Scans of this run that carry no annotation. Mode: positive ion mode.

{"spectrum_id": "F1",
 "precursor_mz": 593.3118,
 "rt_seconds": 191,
 "ms2": [[140.1062, 412], [150.0918, 416], [168.1029, 374], [169.1078, 198], [186.1128, 146], [224.1011, 110], [310.1719, 108], [334.1739, 364], [335.1731, 127], [352.1837, 162], [436.2435, 216], [582.3206, 1000], [582.8239, 377], [583.3305, 144]]}

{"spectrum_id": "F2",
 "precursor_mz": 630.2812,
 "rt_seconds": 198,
 "ms2": [[113.0689, 167], [140.1055, 326], [168.1022, 1000], [227.9995, 155], [229.9994, 314], [334.1759, 322], [419.2657, 219], [465.2708, 211], [493.7806, 186], [621.2752, 424], [621.7773, 527], [622.2762, 944], [622.7727, 380], [623.7773, 153]]}

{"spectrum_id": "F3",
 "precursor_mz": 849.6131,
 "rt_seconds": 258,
 "ms2": [[291.1627, 346], [292.1653, 71], [309.1732, 885], [310.1764, 215], [315.1896, 65], [327.1828, 723], [328.1856, 141], [329.1885, 54], [345.1945, 272], [543.3716, 58], [561.3781, 72], [579.3919, 1000], [580.3945, 395], [583.3885, 67]]}

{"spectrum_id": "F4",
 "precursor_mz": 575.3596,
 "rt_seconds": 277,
 "ms2": [[149.0942, 122], [209.1261, 69], [243.0836, 69], [280.2743, 69], [291.1916, 1000], [292.1952, 213], [293.2046, 98], [309.1542, 73], [309.2007, 171], [325.1665, 67], [343.1801, 116], [344.1810, 94], [575.3632, 118]]}

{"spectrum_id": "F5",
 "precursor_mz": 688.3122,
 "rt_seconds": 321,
 "ms2": [[217.0682, 73], [327.1765, 77], [521.7933, 73], [617.1205, 90], [688.3091, 1000]]}

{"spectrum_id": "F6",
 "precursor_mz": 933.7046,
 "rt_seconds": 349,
 "ms2": [[319.1897, 239], [337.2047, 1000], [338.2064, 252], [343.2225, 109], [355.2150, 610], [356.2193, 250], [357.2262, 138], [373.2230, 361], [416.2814, 77], [617.4440, 96], [635.3463, 70], [635.4572, 954], [636.4584, 280], [931.5081, 79]]}

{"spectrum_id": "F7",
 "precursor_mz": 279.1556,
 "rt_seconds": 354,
 "ms2": [[109.1016, 25], [119.0926, 24], [121.0303, 25], [123.1175, 24], [147.1165, 24], [149.0224, 1000], [150.0266, 149], [151.1124, 32], [167.0336, 72], [198.9912, 23], [205.0869, 110], [206.0891, 37], [245.2266, 34], [263.2349, 53]]}

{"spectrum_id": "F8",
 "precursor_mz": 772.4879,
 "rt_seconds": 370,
 "ms2": [[167.0429, 226], [341.2088, 274], [372.2216, 208], [466.2347, 256], [686.3933, 143], [772.4877, 1000]]}

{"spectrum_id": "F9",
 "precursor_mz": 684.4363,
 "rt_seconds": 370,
 "ms2": [[199.0953, 109], [224.1968, 97], [227.1232, 62], [232.0860, 69], [239.2491, 88], [315.1782, 88], [341.2120, 81], [369.1737, 121], [385.2360, 57], [388.2429, 83], [676.2661, 95], [684.4357, 1000]]}

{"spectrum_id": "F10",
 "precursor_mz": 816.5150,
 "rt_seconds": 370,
 "ms2": [[341.2027, 373], [356.1619, 221], [502.2553, 172], [519.3126, 196], [816.5184, 1000]]}

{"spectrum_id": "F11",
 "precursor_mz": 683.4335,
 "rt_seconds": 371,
 "ms2": [[277.1528, 38], [319.2224, 54], [374.2337, 37], [387.1332, 40], [391.1850, 29], [597.3341, 47], [663.4016, 40], [679.4645, 56], [680.4934, 60], [683.4332, 1000]]}

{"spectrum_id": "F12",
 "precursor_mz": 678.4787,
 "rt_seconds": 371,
 "ms2": [[107.0472, 65], [133.0673, 128], [147.0826, 91], [148.0787, 79], [149.0948, 106], [229.1498, 77], [247.2042, 181], [291.2288, 195], [319.2216, 100], [341.2064, 116], [661.4488, 132], [662.4454, 75], [663.4579, 71], [678.4775, 1000]]}

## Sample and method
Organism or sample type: Alcyonacea (coral)
MS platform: maXis 4G
Preparation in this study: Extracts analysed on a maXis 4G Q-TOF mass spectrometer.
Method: maXis 4G, LC-MS/MS
Material: coral extract
Project: SIO coral
